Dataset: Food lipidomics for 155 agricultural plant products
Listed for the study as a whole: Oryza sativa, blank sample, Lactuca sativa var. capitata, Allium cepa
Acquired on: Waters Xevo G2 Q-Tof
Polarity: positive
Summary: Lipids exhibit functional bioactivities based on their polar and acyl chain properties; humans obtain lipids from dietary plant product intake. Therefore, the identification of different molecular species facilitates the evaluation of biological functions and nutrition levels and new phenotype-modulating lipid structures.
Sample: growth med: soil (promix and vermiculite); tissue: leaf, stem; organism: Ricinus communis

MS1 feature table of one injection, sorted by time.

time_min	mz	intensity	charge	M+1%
0.52	199.1796	5.5e2	-	-
0.52	190.9591	6.9e2	-	-
0.52	170.1315	4.8e2	-	-
0.52	149.9309	9.5e2	-	-
0.52	146.9790	6.0e2	-	-
0.53	197.0020	9.8e2	-	-
0.54	173.1532	7.5e2	-	-
0.54	174.9853	3.9e2	-	-
0.54	205.1386	4.2e2	-	-
0.55	115.1141	3.7e2	-	-
0.55	467.0832	3.4e2	-	-
0.55	270.2086	3.2e2	-	-
0.56	329.0018	7.1e2	-	-
0.56	268.1913	5.4e2	-	-
0.56	303.0493	4.4e2	-	-
0.56	176.9935	3.0e2	-	-
0.56	211.1337	2.9e2	-	-
0.56	489.2840	6.1e2	-	-
0.56	155.9721	4.1e2	-	-
0.56	250.9999	6.4e2	-	-
0.56	166.0738	4.7e2	-	-
0.57	327.0057	1.1e3	-	-
0.57	255.1619	5.0e2	-	-
0.57	267.1865	8.4e2	-	-
0.57	328.9964	6.5e2	-	-
0.57	970.0853	3.5e2	-	-
0.57	129.1050	2.9e2	-	-
0.58	204.1396	5.1e2	-	-
0.59	199.1786	3.1e2	-	-
0.59	391.2749	2.9e2	-	-
0.59	155.9714	3.5e2	-	-
0.59	330.9974	3.4e2	-	-
0.60	270.2041	3.3e2	-	-
0.60	169.1254	4.2e2	-	-
0.60	118.0859	3.1e2	-	-
0.61	251.0026	4.4e2	-	-
0.61	174.9939	3.8e2	-	-
0.61	173.1557	3.2e2	-	-
0.61	146.9842	3.9e2	-	-
0.61	155.9784	3.0e2	-	-
0.62	806.1296	7.5e2	1	31
0.62	285.2412	6.2e2	-	-
0.62	327.0105	6.2e2	-	-
0.63	619.0952	6.7e2	-	-
0.63	166.0687	5.8e2	-	-
0.64	269.1993	1.4e3	-	-
0.64	225.1957	1.2e3	-	-
0.64	171.1506	6.2e2	-	-
0.64	201.1185	5.1e2	-	-
0.65	170.1300	7.0e2	-	-
0.65	129.1017	4.7e2	-	-
0.65	489.2789	4.1e2	-	-
0.66	144.9831	1.0e3	-	-
0.66	111.0941	3.3e2	-	-
0.66	149.9276	9.0e2	-	-
0.66	190.9567	7.8e2	-	-
0.67	268.1937	7.5e2	-	-
0.68	271.1413	3.3e2	-	-
0.69	269.1997	1.1e3	-	-
0.69	654.1144	5.8e2	-	-
0.70	155.9718	4.8e2	-	-
0.70	166.0697	3.6e2	-	-
0.70	129.0993	3.3e2	-	-
0.70	288.2881	8.9e2	-	-
0.71	619.0810	6.0e2	-	-
0.73	285.2428	5.1e2	-	-
0.73	251.1900	3.6e2	-	-
0.73	171.1336	3.5e2	-	-
0.74	233.1516	7.0e2	-	-
0.74	197.0032	6.4e2	-	-
0.74	343.2966	3.5e2	-	-
0.75	218.1536	6.2e2	-	-
0.75	269.2030	1.0e3	-	-
0.75	190.9587	7.0e2	-	-
0.75	149.0231	4.0e2	-	-
0.76	155.9728	4.9e2	-	-
0.76	285.2520	4.0e2	-	-
0.76	269.1926	8.5e2	-	-
0.76	182.9858	7.4e2	-	-
0.76	317.2086	3.5e2	-	-
0.77	619.1040	6.5e2	-	-
0.77	251.1804	3.0e2	-	-
0.77	244.2641	3.9e2	-	-
0.77	467.0896	3.2e2	-	-
0.77	218.1575	3.0e2	-	-
0.79	155.9761	4.9e2	-	-
0.79	188.9578	1.1e3	-	-
0.79	197.0011	7.7e2	-	-
0.79	170.1314	5.0e2	-	-
0.79	146.9833	3.9e2	-	-
0.79	166.0684	4.0e2	-	-
0.80	269.1993	1.6e3	-	-
0.80	147.9282	5.4e2	-	-
0.80	202.1256	3.0e2	-	-
0.80	190.9568	7.6e2	-	-
0.82	198.0020	3.9e2	-	-
0.82	182.9837	3.2e2	-	-
0.83	227.0652	6.7e2	-	-
0.83	288.2909	4.9e2	-	-
0.83	199.1678	4.2e2	-	-
0.83	146.9849	3.9e2	-	-
0.84	230.2500	3.1e2	-	-
0.84	619.0919	4.2e2	-	-
0.84	207.1609	3.1e2	-	-
0.84	135.1156	3.0e2	-	-
0.85	251.1998	3.8e2	-	-
0.86	144.9824	5.0e2	-	-
0.86	317.2148	3.2e2	-	-
0.86	171.1470	8.4e2	-	-
0.86	433.2628	6.8e2	-	-
0.86	275.1997	8.0e2	-	-
0.86	113.0670	4.1e2	-	-
0.87	196.9999	8.2e2	-	-
0.87	153.1308	7.8e2	-	-
0.87	269.1961	4.1e2	-	-
0.88	167.1108	3.4e2	-	-
0.88	167.0998	6.4e2	-	-
0.89	433.2543	7.2e2	-	-
0.89	182.9845	3.7e2	-	-
0.89	155.9727	5.3e2	-	-
0.89	118.0876	3.8e2	-	-
0.90	190.9589	6.2e2	-	-
0.90	143.1129	3.7e2	-	-
0.90	251.2043	3.7e2	-	-
0.90	129.1007	7.1e2	-	-
0.90	197.0055	5.4e2	-	-
0.91	251.1941	4.8e2	-	-
0.92	135.1180	2.9e2	-	-
0.92	244.2632	6.5e2	-	-
0.93	196.9979	5.0e2	-	-
0.93	177.0570	3.0e2	-	-
0.94	430.8897	3.5e2	-	-
0.94	432.8776	3.0e2	-	-
0.94	170.1316	6.9e2	-	-
0.94	169.1307	3.0e2	-	-
0.95	251.1986	3.7e2	-	-
0.96	147.9311	1.1e3	-	-
0.97	221.1174	1.5e3	-	-
0.97	294.2094	1.1e3	-	-
0.97	155.9754	4.9e2	-	-
0.97	144.9795	5.4e2	-	-
0.98	171.1465	7.9e2	-	-
0.98	146.9835	3.0e2	-	-
0.99	467.0812	3.5e2	-	-
0.99	149.9259	4.3e2	-	-
1.00	295.2116	2.9e2	-	-
1.00	293.2063	5.7e2	-	-
1.00	619.0967	3.5e2	-	-
1.01	171.1499	8.5e2	-	-
1.01	197.0020	8.5e2	-	-
1.01	277.1763	5.7e2	-	-
1.01	188.9613	4.3e2	-	-
1.02	157.1230	5.5e2	-	-
1.02	149.0279	4.6e2	-	-
1.03	144.9842	6.1e2	-	-
1.03	129.1023	3.6e2	-	-
1.04	599.3970	6.5e2	-	-
1.04	277.1811	5.0e2	-	-
1.04	190.9577	8.2e2	-	-
1.04	203.1057	3.8e2	-	-
1.04	146.9745	3.0e2	-	-
1.06	213.1834	3.0e2	-	-
1.06	196.9980	8.0e2	-	-
1.06	146.9823	2.9e2	-	-
1.07	601.4171	6.3e2	-	-
1.07	188.9586	7.4e2	-	-
1.08	129.1024	3.4e2	-	-
1.08	169.1341	2.9e2	-	-
1.09	182.9864	6.8e2	-	-
1.09	277.1740	5.8e2	-	-
1.09	170.1296	5.4e2	-	-
1.09	144.9799	4.7e2	-	-
1.09	619.0924	2.8e2	-	-
1.10	600.4175	6.1e2	-	-
1.10	149.0283	3.3e2	-	-
1.10	190.9585	8.7e2	-	-
1.10	171.1485	7.4e2	-	-
1.10	147.9339	5.8e2	-	-
1.11	188.9554	9.2e2	-	-
1.11	149.0220	3.5e2	-	-
1.12	167.1084	3.3e2	-	-
1.13	149.9278	8.7e2	-	-
1.13	144.9826	6.1e2	-	-
1.13	373.2509	5.0e2	-	-
1.13	327.2322	3.0e2	-	-
1.14	599.4082	1.0e3	-	-
1.15	301.2133	3.0e2	-	-
1.16	600.4109	5.1e2	-	-
1.16	615.4048	3.2e2	-	-
1.16	601.4125	3.8e2	-	-
1.17	391.2827	7.5e2	-	-
1.17	155.9738	5.4e2	-	-
1.17	277.2173	3.7e2	-	-
1.17	171.1484	9.7e2	-	-
1.17	129.1020	3.8e2	-	-
1.17	391.2572	3.6e2	-	-
1.17	453.2980	3.1e2	-	-
1.18	139.1156	3.0e2	-	-
1.19	188.9574	7.6e2	-	-
1.19	199.1703	5.7e2	-	-
